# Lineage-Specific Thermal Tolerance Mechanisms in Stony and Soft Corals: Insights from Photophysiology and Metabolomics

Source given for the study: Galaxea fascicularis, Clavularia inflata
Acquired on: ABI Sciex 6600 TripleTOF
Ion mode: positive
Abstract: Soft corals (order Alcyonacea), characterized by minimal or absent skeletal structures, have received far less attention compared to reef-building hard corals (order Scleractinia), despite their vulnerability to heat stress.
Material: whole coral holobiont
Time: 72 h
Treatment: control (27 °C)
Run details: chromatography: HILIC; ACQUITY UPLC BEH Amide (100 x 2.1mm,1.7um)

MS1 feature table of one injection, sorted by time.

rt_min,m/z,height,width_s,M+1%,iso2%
1.50,720.541,8.0e6,7,50,28
1.50,175.087,4.6e6,13,-,-
1.50,88.625,4.3e6,8,-,-
1.50,359.294,2.9e6,5,-,-
1.50,760.533,2.6e6,6,46,-
1.50,570.488,2.5e6,7,41,-
1.50,587.319,2.4e6,7,-,-
1.50,540.478,1.8e6,6,-,-
1.50,732.541,1.5e6,4,-,-
1.50,560.503,1.4e6,5,-,-
1.50,177.091,1.4e6,5,-,-
1.50,547.326,1.4e6,3,-,-
1.50,149.096,1.3e6,7,-,-
1.50,195.102,1.2e6,7,-,-
1.50,931.558,1.1e6,12,-,-
1.51,403.284,1.2e7,7,29,-
1.51,375.214,5.2e6,8,-,-
1.51,370.259,4.6e6,6,25,-
1.51,582.364,4.6e6,6,35,-
1.51,311.237,3.0e6,7,-,-
1.51,384.274,1.9e6,7,-,-
1.51,911.715,1.6e6,24,-,-
1.51,329.248,1.6e6,5,-,-
1.51,636.470,1.5e6,24,-,-
1.51,293.226,1.2e6,3,-,-
1.51,130.061,1.1e6,28,-,-
1.51,191.129,1.1e6,8,-,-
1.51,848.596,1.1e6,11,-,-
1.52,101.071,4.7e6,77,-,-
1.52,359.258,1.8e6,27,-,-
1.52,928.541,1.5e6,24,-,-
1.52,152.082,1.5e6,83,-,-
1.52,333.326,1.3e6,12,-,-
1.52,385.274,1.3e6,8,-,-
1.54,98.071,1.1e7,101,-,-
1.54,125.082,8.3e6,97,-,-
1.54,402.159,7.1e6,16,20,-
1.54,111.067,5.9e6,101,-,-
1.54,478.329,5.0e6,15,32,-
1.54,134.071,3.9e6,86,-,-
1.54,120.056,2.7e6,96,-,-
1.54,242.284,2.4e6,45,-,-
1.54,128.107,2.3e6,71,-,-
1.54,199.098,1.7e6,71,-,-
1.54,952.596,1.6e6,24,-,-
1.54,689.255,1.4e6,5,-,-
1.54,107.060,1.3e6,19,-,-
1.54,194.154,1.2e6,54,-,-
1.54,84.064,1.1e6,4,-,-
1.54,267.211,1.1e6,6,-,-
1.54,110.060,1.1e6,24,-,-
1.54,146.071,1.1e6,6,-,-
1.55,505.340,1.4e7,13,28,-
1.55,377.269,3.9e6,7,-,-
1.55,161.082,3.0e6,77,-,-
1.55,344.228,1.7e6,8,-,-
1.55,930.557,1.6e6,19,-,-
1.55,327.201,1.4e6,7,-,-
1.55,940.551,1.2e6,17,-,-
1.55,825.656,1.2e6,23,-,-
1.55,850.668,1.2e6,15,-,-
1.55,827.314,1.2e6,28,-,-
1.56,88.514,1.1e7,38,-,-
1.56,588.414,5.8e6,9,68,-
1.56,406.353,4.5e6,8,-,-
1.56,796.523,1.8e6,18,-,-
1.56,556.348,1.3e6,7,-,-
1.56,634.454,1.3e6,22,-,-
1.57,110.071,1.1e7,100,-,-
1.57,96.056,8.2e6,100,-,-
1.57,126.077,7.7e6,98,-,-
1.57,88.625,5.1e6,21,-,-
1.57,846.585,3.8e6,21,-,-
1.57,112.087,3.5e6,75,-,-
1.57,72.081,1.5e6,45,-,-
1.57,356.134,1.2e6,5,-,-
1.57,284.124,1.2e6,6,-,-
1.57,159.067,1.2e6,38,-,-
1.58,122.071,8.1e6,110,-,-
1.58,95.060,7.5e6,100,-,-
1.58,262.238,5.0e6,5,-,-
1.58,87.055,3.8e6,61,-,-
1.58,635.467,3.0e6,21,-,-
1.58,165.113,2.4e6,96,-,-
1.58,176.118,2.1e6,83,-,-
1.58,337.274,1.8e6,10,-,-
1.58,87.092,1.7e6,59,-,-
1.58,263.236,1.6e6,6,-,-
1.58,174.077,1.5e6,70,-,-
1.58,99.092,1.4e6,59,-,-
1.58,103.050,1.4e6,50,-,-
1.58,136.112,1.3e6,23,-,-
1.58,611.466,1.1e6,23,-,-
1.59,515.319,2.6e6,9,-,-
1.59,510.364,1.5e6,7,-,-
1.59,354.272,1.1e6,4,-,-
1.60,88.956,3.9e6,7,-,-
1.60,187.148,1.6e6,17,-,-
1.60,796.546,1.6e6,13,-,-
1.60,610.455,1.3e6,13,-,-
1.60,187.112,1.2e6,8,-,-
1.60,93.070,1.2e6,5,-,-
1.60,564.159,1.1e6,10,-,-
1.60,361.274,1.1e6,24,-,-
1.60,673.234,1.1e6,19,-,-
1.61,313.274,1.3e7,9,26,-
1.61,331.284,2.5e6,9,-,-
1.61,777.492,1.9e6,15,-,-
1.61,475.326,1.4e6,5,-,-
1.61,109.101,1.3e6,9,-,-
1.61,89.071,1.3e6,21,-,-
1.61,272.059,1.2e6,7,-,-
1.61,197.132,1.1e6,7,-,-
1.62,91.054,5.1e6,10,-,-
1.62,105.070,3.5e6,11,-,-
1.62,121.101,1.3e6,7,-,-
1.62,175.112,1.2e6,7,-,-
1.62,157.101,1.1e6,9,-,-
1.62,705.225,1.1e6,5,-,-
1.62,511.289,1.1e6,6,-,-
1.62,199.148,1.1e6,7,-,-
1.63,530.333,1.4e7,8,29,9
1.63,493.280,1.3e7,8,32,-
1.63,275.200,1.2e7,9,21,-
1.63,215.179,9.2e6,9,19,-
1.63,239.179,8.1e6,9,22,-
1.63,495.296,6.2e6,8,33,-
1.63,229.195,5.4e6,10,24,-
1.63,277.216,4.4e6,8,28,-
1.63,353.270,4.1e6,9,-,-
1.63,159.117,2.7e6,9,-,-
1.63,847.588,2.6e6,27,-,-
1.63,161.132,2.5e6,11,-,-
1.63,213.164,2.4e6,9,-,-
1.63,261.221,2.4e6,8,-,-
1.63,171.117,2.4e6,10,-,-
1.63,542.332,2.3e6,11,-,-
1.63,95.086,2.1e6,25,-,-
1.63,775.479,1.5e6,15,-,-
1.63,792.590,1.5e6,25,-,-
1.63,202.109,1.5e6,80,-,-
1.63,135.117,1.4e6,9,-,-
1.63,163.148,1.3e6,12,-,-
1.63,229.159,1.3e6,5,-,-
1.63,555.329,1.3e6,9,-,-
1.63,759.482,1.1e6,13,-,-
1.65,99.055,1.6e7,80,-,-
1.65,533.272,1.2e7,9,32,-
1.65,333.242,1.2e7,11,21,-
1.65,241.195,9.7e6,8,20,-
1.65,331.227,9.0e6,9,27,-
1.65,175.148,3.9e6,9,-,-
1.65,173.132,3.7e6,9,-,-
1.65,185.132,2.1e6,15,-,-
1.65,133.101,2.1e6,7,-,-
1.65,388.254,2.0e6,11,-,-
1.65,796.718,1.9e6,30,-,-
1.65,117.070,1.6e6,15,-,-
1.65,145.101,1.5e6,11,-,-
1.65,751.477,1.4e6,11,-,-
1.65,88.737,1.4e6,36,-,-
1.65,189.127,1.2e6,5,-,-
1.66,535.288,9.5e6,9,32,10
1.66,284.295,4.5e6,17,26,-
1.66,610.426,3.4e6,10,69,-
1.66,113.071,2.8e6,96,-,-
1.66,609.451,2.8e6,24,-,-
1.66,551.262,2.3e6,7,-,-
1.66,131.086,2.0e6,15,-,-
1.66,143.118,2.0e6,7,-,-
1.66,81.070,1.7e6,59,-,-
1.66,147.117,1.5e6,7,-,-
1.66,806.568,1.4e6,30,-,-
1.66,183.117,1.4e6,9,-,-
1.66,544.348,1.3e6,10,-,-
1.66,513.305,1.2e6,5,-,-
1.66,955.541,1.2e6,17,-,-
1.66,778.497,1.1e6,8,-,-
1.66,797.528,1.0e6,25,-,-
1.67,549.247,4.9e6,12,34,-
1.67,596.413,3.5e6,8,46,-
1.67,73.076,3.3e6,59,-,-
1.67,99.067,2.6e6,73,-,-
1.67,94.065,2.6e6,71,-,-
1.67,86.957,2.3e6,23,-,-
1.67,785.616,2.1e6,24,-,-
1.67,733.466,1.3e6,10,-,-
1.67,605.569,1.2e6,5,-,-
1.68,574.431,8.9e6,7,40,-
1.68,475.269,1.1e6,13,-,-
1.69,812.292,2.5e6,68,-,-
1.69,140.093,2.1e6,56,-,-
1.69,235.206,1.6e6,8,-,-
1.69,217.195,1.5e6,9,-,-
1.69,97.040,1.4e6,24,-,-
1.69,112.051,1.3e6,26,-,-
1.69,75.055,1.1e6,17,-,-
1.70,89.068,3.6e6,8,-,-
1.70,285.242,3.4e6,7,-,-
1.70,86.097,1.9e6,92,-,-
